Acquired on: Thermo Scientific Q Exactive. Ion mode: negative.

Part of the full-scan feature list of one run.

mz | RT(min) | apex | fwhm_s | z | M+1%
268.983 | 14.01 | 1.1e5 | 8 | - | -
157.051 | 14.04 | 7.7e5 | 13 | - | -
96.930 | 14.04 | 5.3e5 | 8 | - | -
174.016 | 14.04 | 4.2e5 | 11 | - | -
700.980 | 14.04 | 2.7e5 | 7 | - | -
798.033 | 14.04 | 2.5e5 | 7 | - | -
429.972 | 14.04 | 2.5e5 | 7 | - | -
274.177 | 14.04 | 2.0e5 | 11 | - | -
401.130 | 14.04 | 1.6e5 | 13 | - | -
79.957 | 14.04 | 1.6e5 | 11 | - | -
96.990 | 14.04 | 1.4e5 | 10 | - | -
228.118 | 14.04 | 1.3e5 | 15 | - | -
214.955 | 14.04 | 1.1e5 | 12 | - | -
314.896 | 14.07 | 7.3e5 | 6 | - | -
540.052 | 14.07 | 6.4e5 | 8 | 1 | 18
376.906 | 14.07 | 6.0e5 | 6 | - | -
252.486 | 14.07 | 5.2e5 | 6 | - | -
392.017 | 14.07 | 5.2e5 | 6 | - | -
300.049 | 14.07 | 5.0e5 | 8 | - | -
609.023 | 14.07 | 4.9e5 | 8 | - | -
532.924 | 14.07 | 3.3e5 | 6 | - | -
858.054 | 14.07 | 3.1e5 | 8 | - | -
474.882 | 14.07 | 2.9e5 | 6 | - | -
568.056 | 14.07 | 2.4e5 | 10 | - | -
700.057 | 14.07 | 2.4e5 | 5 | - | -
578.008 | 14.07 | 1.9e5 | 7 | - | -
154.002 | 14.07 | 1.6e5 | 15 | - | -
341.109 | 14.07 | 1.5e5 | 13 | - | -
398.025 | 14.07 | 1.5e5 | 9 | - | -
534.903 | 14.07 | 1.3e5 | 6 | - | -
216.919 | 14.09 | 6.7e5 | 8 | - | -
178.963 | 14.09 | 5.8e5 | 7 | - | -
474.940 | 14.09 | 4.6e5 | 6 | - | -
298.922 | 14.09 | 4.3e5 | 6 | - | -
158.939 | 14.09 | 3.8e5 | 14 | - | -
436.945 | 14.09 | 2.7e5 | 6 | - | -
376.022 | 14.09 | 2.7e5 | 6 | - | -
375.038 | 14.09 | 2.5e5 | 6 | - | -
196.994 | 14.09 | 2.0e5 | 9 | - | -
251.989 | 14.09 | 2.0e5 | 6 | - | -
196.074 | 14.09 | 1.8e5 | 11 | - | -
685.006 | 14.09 | 1.7e5 | 4 | - | -
137.027 | 14.09 | 1.6e5 | 17 | - | -
593.049 | 14.09 | 1.5e5 | 6 | - | -
196.983 | 14.12 | 7.9e5 | 11 | - | -
360.932 | 14.12 | 6.7e5 | 6 | - | -
94.980 | 14.12 | 6.1e5 | 38 | - | -
200.945 | 14.12 | 4.8e5 | 8 | - | -
516.950 | 14.12 | 4.7e5 | 7 | - | -
328.058 | 14.12 | 4.6e5 | 10 | - | -
587.029 | 14.12 | 4.3e5 | 9 | - | -
120.016 | 14.12 | 4.3e5 | 37 | - | -
463.977 | 14.12 | 3.7e5 | 6 | - | -
360.048 | 14.12 | 3.4e5 | 7 | - | -
181.035 | 14.12 | 3.0e5 | 11 | - | -
121.040 | 14.12 | 1.7e5 | 7 | - | -
684.082 | 14.12 | 1.7e5 | 6 | - | -
100.010 | 14.12 | 1.4e5 | 14 | - | -
162.893 | 14.12 | 1.4e5 | 10 | - | -
215.033 | 14.12 | 1.4e5 | 7 | - | -
215.015 | 14.12 | 1.3e5 | 25 | - | -
614.928 | 14.12 | 1.2e5 | 7 | - | -
76.970 | 14.12 | 1.1e5 | 29 | - | -
101.006 | 14.12 | 1.1e5 | 8 | - | -
200.054 | 14.14 | 7.5e5 | 17 | - | -
442.935 | 14.14 | 5.5e5 | 5 | - | -
524.937 | 14.14 | 4.9e5 | 8 | - | -
180.037 | 14.14 | 4.5e5 | 11 | - | -
180.041 | 14.14 | 4.4e5 | 20 | - | -
359.064 | 14.14 | 4.1e5 | 8 | - | -
87.009 | 14.14 | 3.9e5 | 10 | - | -
826.106 | 14.14 | 3.8e5 | 5 | - | -
704.917 | 14.14 | 3.4e5 | 5 | - | -
121.014 | 14.14 | 3.0e5 | 29 | - | -
535.084 | 14.14 | 2.9e5 | 6 | - | -
125.024 | 14.14 | 2.9e5 | 7 | - | -
197.048 | 14.14 | 2.8e5 | 27 | - | -
545.980 | 14.14 | 2.7e5 | 5 | - | -
622.915 | 14.14 | 2.6e5 | 5 | - | -
282.948 | 14.14 | 2.6e5 | 5 | - | -
669.031 | 14.14 | 2.5e5 | 5 | - | -
584.958 | 14.14 | 2.4e5 | 7 | - | -
236.015 | 14.14 | 2.4e5 | 8 | - | -
227.065 | 14.14 | 2.2e5 | 8 | - | -
415.062 | 14.14 | 2.1e5 | 5 | - | -
166.983 | 14.14 | 1.9e5 | 23 | - | -
265.074 | 14.14 | 1.9e5 | 33 | - | -
410.061 | 14.14 | 1.8e5 | 8 | - | -
786.921 | 14.14 | 1.7e5 | 5 | - | -
460.962 | 14.14 | 1.3e5 | 8 | - | -
287.100 | 14.14 | 1.3e5 | 9 | - | -
306.981 | 14.14 | 1.2e5 | 8 | - | -
606.940 | 14.16 | 7.6e5 | 6 | - | -
275.124 | 14.16 | 4.9e5 | 8 | - | -
540.968 | 14.16 | 4.2e5 | 7 | - | -
445.053 | 14.16 | 3.5e5 | 8 | - | -
598.953 | 14.16 | 3.1e5 | 8 | - | -
297.106 | 14.16 | 2.9e5 | 8 | - | -
156.028 | 14.16 | 2.6e5 | 10 | - | -
261.059 | 14.16 | 2.5e5 | 7 | - | -
546.074 | 14.16 | 2.4e5 | 5 | - | -
384.950 | 14.16 | 2.1e5 | 6 | - | -
466.953 | 14.16 | 2.1e5 | 6 | - | -
350.044 | 14.16 | 1.9e5 | 13 | - | -
204.970 | 14.16 | 1.9e5 | 8 | - | -
282.056 | 14.16 | 1.7e5 | 6 | - | -
388.984 | 14.16 | 1.6e5 | 5 | - | -
319.089 | 14.16 | 1.5e5 | 8 | - | -
258.047 | 14.16 | 1.5e5 | 12 | - | -
99.926 | 14.16 | 1.2e5 | 14 | - | -
688.945 | 14.18 | 4.8e5 | 8 | - | -
82.003 | 14.18 | 4.5e5 | 6 | - | -
770.947 | 14.18 | 3.4e5 | 9 | - | -
289.010 | 14.18 | 3.4e5 | 5 | - | -
828.987 | 14.18 | 3.0e5 | 6 | - | -
268.041 | 14.18 | 2.9e5 | 13 | - | -
852.950 | 14.18 | 2.9e5 | 8 | - | -
259.022 | 14.18 | 2.6e5 | 5 | - | -
286.973 | 14.18 | 2.6e5 | 6 | - | -
712.963 | 14.18 | 2.4e5 | 6 | - | -
548.956 | 14.18 | 2.3e5 | 8 | - | -
117.928 | 14.18 | 2.1e5 | 30 | - | -
467.034 | 14.18 | 1.8e5 | 6 | - | -
486.982 | 14.18 | 1.8e5 | 5 | - | -
650.985 | 14.18 | 1.1e5 | 6 | - | -
836.977 | 14.20 | 7.7e5 | 6 | - | -
413.170 | 14.20 | 7.3e5 | 13 | - | -
122.022 | 14.20 | 7.1e5 | 24 | - | -
300.001 | 14.20 | 7.1e5 | 6 | - | -
530.006 | 14.20 | 5.5e5 | 10 | - | -
746.985 | 14.20 | 5.5e5 | 8 | - | -
895.017 | 14.20 | 5.2e5 | 6 | - | -
622.991 | 14.20 | 4.9e5 | 5 | - | -
532.982 | 14.20 | 4.2e5 | 9 | - | -
579.026 | 14.20 | 4.1e5 | 6 | - | -
568.984 | 14.20 | 4.0e5 | 6 | - | -
601.008 | 14.20 | 3.9e5 | 6 | - | -
450.979 | 14.20 | 3.7e5 | 8 | - | -
918.978 | 14.20 | 3.7e5 | 5 | - | -
606.998 | 14.20 | 3.5e5 | 6 | - | -
680.956 | 14.20 | 3.3e5 | 8 | - | -
368.976 | 14.20 | 3.0e5 | 8 | - | -
696.989 | 14.20 | 2.7e5 | 9 | - | -
432.045 | 14.20 | 2.7e5 | 8 | - | -
762.959 | 14.20 | 2.6e5 | 6 | - | -
612.009 | 14.20 | 2.6e5 | 10 | - | -
303.011 | 14.20 | 2.2e5 | 6 | - | -
495.173 | 14.20 | 1.8e5 | 10 | - | -
307.997 | 14.20 | 1.8e5 | 10 | - | -
778.933 | 14.20 | 1.1e5 | 5 | - | -
182.012 | 14.22 | 4.8e5 | 13 | - | -
318.068 | 14.22 | 2.6e5 | 12 | - | -
200.972 | 14.22 | 1.8e5 | 13 | - | -
142.996 | 14.24 | 7.9e5 | 39 | - | -
425.080 | 14.24 | 7.2e5 | 10 | - | -
469.347 | 14.24 | 3.0e5 | 5 | - | -
347.020 | 14.24 | 2.3e5 | 9 | - | -
478.911 | 14.24 | 2.2e5 | 13 | - | -
778.991 | 14.24 | 1.6e5 | 9 | - | -
353.149 | 14.27 | 5.8e5 | 14 | - | -
447.062 | 14.27 | 5.1e5 | 12 | - | -
560.914 | 14.27 | 3.3e5 | 5 | - | -
191.019 | 14.27 | 2.9e5 | 10 | - | -
212.090 | 14.27 | 1.9e5 | 4 | - | -
642.917 | 14.27 | 1.8e5 | 5 | - | -
336.887 | 14.29 | 7.4e5 | 12 | - | -
96.999 | 14.29 | 7.1e5 | 6 | - | -
387.262 | 14.29 | 5.6e5 | 13 | - | -
396.908 | 14.29 | 5.0e5 | 12 | - | -
582.896 | 14.29 | 4.0e5 | 8 | - | -
273.001 | 14.29 | 3.3e5 | 5 | - | -
463.940 | 14.29 | 3.0e5 | 9 | - | -
260.839 | 14.29 | 2.5e5 | 15 | - | -
456.845 | 14.29 | 2.4e5 | 8 | - | -
872.868 | 14.29 | 1.8e5 | 11 | - | -
730.928 | 14.31 | 7.5e5 | 18 | - | -
198.975 | 14.31 | 5.6e5 | 26 | - | -
160.962 | 14.31 | 5.4e5 | 16 | - | -
294.984 | 14.31 | 4.9e5 | 7 | - | -
178.896 | 14.31 | 4.9e5 | 17 | - | -
149.055 | 14.31 | 3.2e5 | 13 | - | -
669.910 | 14.31 | 2.8e5 | 8 | - | -
115.076 | 14.31 | 2.4e5 | 12 | - | -
364.739 | 14.31 | 2.0e5 | 20 | - | -
604.878 | 14.33 | 8.1e5 | 15 | - | -
176.935 | 14.33 | 6.6e5 | 7 | - | -
314.905 | 14.33 | 6.5e5 | 11 | - | -
458.000 | 14.33 | 6.1e5 | 7 | - | -
573.018 | 14.33 | 5.9e5 | 9 | 2 | 53
98.974 | 14.33 | 5.8e5 | 18 | - | -
686.881 | 14.33 | 4.9e5 | 13 | - | -
577.912 | 14.33 | 4.8e5 | 9 | - | -
532.015 | 14.33 | 4.6e5 | 11 | - | -
282.807 | 14.33 | 3.5e5 | 17 | - | -
591.451 | 14.33 | 3.5e5 | 7 | - | -
609.959 | 14.33 | 3.2e5 | 8 | - | -
120.020 | 14.33 | 3.2e5 | 5 | - | -
819.029 | 14.33 | 2.9e5 | 7 | - | -
347.046 | 14.33 | 2.9e5 | 11 | - | -
775.066 | 14.33 | 2.6e5 | 5 | - | -
